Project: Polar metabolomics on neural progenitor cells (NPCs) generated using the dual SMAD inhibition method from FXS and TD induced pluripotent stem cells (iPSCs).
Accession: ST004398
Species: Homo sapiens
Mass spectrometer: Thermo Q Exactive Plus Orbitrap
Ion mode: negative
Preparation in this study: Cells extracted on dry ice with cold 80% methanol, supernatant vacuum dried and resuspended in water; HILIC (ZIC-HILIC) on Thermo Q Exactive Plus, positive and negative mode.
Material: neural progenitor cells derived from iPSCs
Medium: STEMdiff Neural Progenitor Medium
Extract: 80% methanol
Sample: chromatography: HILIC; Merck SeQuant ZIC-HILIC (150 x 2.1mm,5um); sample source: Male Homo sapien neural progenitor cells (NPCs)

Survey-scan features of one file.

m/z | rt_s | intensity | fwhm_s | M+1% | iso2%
192.077 | 397 | 3.3e5 | 53 | - | -
137.071 | 397 | 3.2e5 | 64 | - | -
108.044 | 397 | 3.2e5 | 54 | - | -
176.065 | 397 | 3.1e5 | 6 | - | -
167.056 | 397 | 3.0e5 | 91 | - | -
221.067 | 397 | 3.0e5 | 3 | - | -
179.093 | 397 | 3.0e5 | 16 | - | -
234.099 | 397 | 2.9e5 | 10 | - | -
187.098 | 397 | 2.9e5 | 31 | - | -
215.057 | 397 | 2.9e5 | 24 | - | -
156.040 | 397 | 2.9e5 | 31 | - | -
112.003 | 397 | 2.9e5 | 37 | - | -
171.030 | 397 | 2.8e5 | 9 | - | -
215.104 | 397 | 2.8e5 | 4 | - | -
188.082 | 397 | 2.8e5 | 21 | - | -
168.077 | 397 | 2.8e5 | 53 | - | -
226.109 | 397 | 2.8e5 | 8 | - | -
167.045 | 397 | 2.7e5 | 10 | - | -
238.084 | 397 | 2.7e5 | 7 | - | -
127.014 | 397 | 2.7e5 | 37 | - | -
188.065 | 397 | 2.6e5 | 4 | - | -
192.088 | 397 | 2.6e5 | 17 | - | -
181.072 | 397 | 2.5e5 | 24 | - | -
204.052 | 397 | 2.5e5 | 9 | - | -
207.052 | 397 | 2.5e5 | 26 | - | -
170.071 | 397 | 2.4e5 | 29 | - | -
178.080 | 397 | 2.3e5 | 7 | - | -
199.098 | 397 | 2.2e5 | 27 | - | -
101.034 | 397 | 2.2e5 | 8 | - | -
238.073 | 397 | 2.2e5 | 7 | - | -
253.121 | 397 | 2.2e5 | 17 | - | -
236.078 | 397 | 2.1e5 | 4 | - | -
119.048 | 397 | 2.1e5 | 14 | - | -
217.109 | 397 | 2.0e5 | 11 | - | -
154.025 | 397 | 2.0e5 | 23 | - | -
166.025 | 397 | 2.0e5 | 18 | - | -
190.081 | 397 | 1.9e5 | 26 | - | -
126.066 | 397 | 1.9e5 | 16 | - | -
283.095 | 397 | 1.8e5 | 6 | - | -
244.120 | 397 | 1.8e5 | 15 | - | -
199.081 | 397 | 1.8e5 | 33 | - | -
233.104 | 397 | 1.8e5 | 8 | - | -
254.080 | 397 | 1.7e5 | 4 | - | -
238.109 | 397 | 1.6e5 | 4 | - | -
228.052 | 397 | 1.6e5 | 7 | - | -
228.100 | 397 | 1.6e5 | 6 | - | -
175.098 | 397 | 1.6e5 | 9 | - | -
110.071 | 397 | 1.6e5 | 46 | - | -
247.095 | 397 | 1.5e5 | 4 | - | -
288.021 | 397 | 1.4e5 | 11 | - | -
173.065 | 397 | 1.4e5 | 6 | - | -
376.119 | 397 | 1.5e5 | 21 | 19 | -
169.097 | 398 | 2.1e5 | 64 | - | -
317.099 | 399 | 2.3e5 | 11 | 12 | -
140.985 | 401 | 2.3e5 | 44 | - | -
105.018 | 401 | 2.2e5 | 20 | - | -
172.046 | 401 | 2.1e5 | 13 | - | -
287.126 | 401 | 1.5e5 | 4 | - | -
151.060 | 403 | 7.6e5 | 17 | - | -
265.148 | 403 | 3.0e5 | 87 | - | -
102.055 | 403 | 2.0e5 | 44 | - | -
317.112 | 403 | 1.9e5 | 11 | - | -
94.037 | 403 | 1.8e5 | 76 | - | -
103.998 | 403 | 1.6e5 | 54 | - | -
254.015 | 404 | 5.2e5 | 46 | - | -
189.003 | 404 | 3.3e5 | 34 | - | -
114.018 | 406 | 1.3e6 | 47 | - | -
383.123 | 406 | 1.1e6 | 10 | 18 | 3
242.041 | 406 | 5.3e5 | 14 | - | -
405.105 | 406 | 2.9e5 | 11 | 19 | -
124.014 | 406 | 2.6e5 | 7 | - | -
178.072 | 406 | 2.5e5 | 8 | - | -
220.083 | 406 | 2.2e5 | 6 | - | -
391.155 | 406 | 2.1e5 | 11 | - | -
207.052 | 406 | 1.9e5 | 20 | - | -
166.025 | 406 | 1.8e5 | 14 | - | -
354.083 | 406 | 1.7e5 | 12 | - | -
163.069 | 406 | 1.7e5 | 7 | - | -
372.094 | 406 | 1.5e5 | 10 | 12 | -
160.087 | 406 | 1.4e5 | 9 | - | -
120.032 | 406 | 1.4e5 | 8 | - | -
354.032 | 406 | 5.6e5 | 11 | 12 | 5
96.976 | 407 | 3.1e5 | 174 | - | -
129.029 | 407 | 2.9e5 | 24 | - | -
72.008 | 407 | 2.4e5 | 67 | - | -
148.070 | 407 | 2.2e5 | 8 | - | -
85.003 | 407 | 2.1e5 | 23 | - | -
248.079 | 407 | 2.1e5 | 10 | - | -
110.071 | 407 | 1.9e5 | 21 | - | -
212.074 | 407 | 1.8e5 | 21 | - | -
279.164 | 407 | 1.7e5 | 85 | - | -
82.048 | 407 | 1.7e5 | 17 | - | -
126.055 | 407 | 1.6e5 | 10 | - | -
203.051 | 407 | 1.6e5 | 11 | - | -
186.066 | 407 | 1.5e5 | 7 | - | -
284.127 | 407 | 1.5e5 | 33 | - | -
130.050 | 407 | 1.4e5 | 7 | - | -
157.086 | 408 | 1.8e5 | 31 | - | -
154.946 | 410 | 4.8e5 | 70 | - | -
91.039 | 410 | 2.4e5 | 43 | - | -
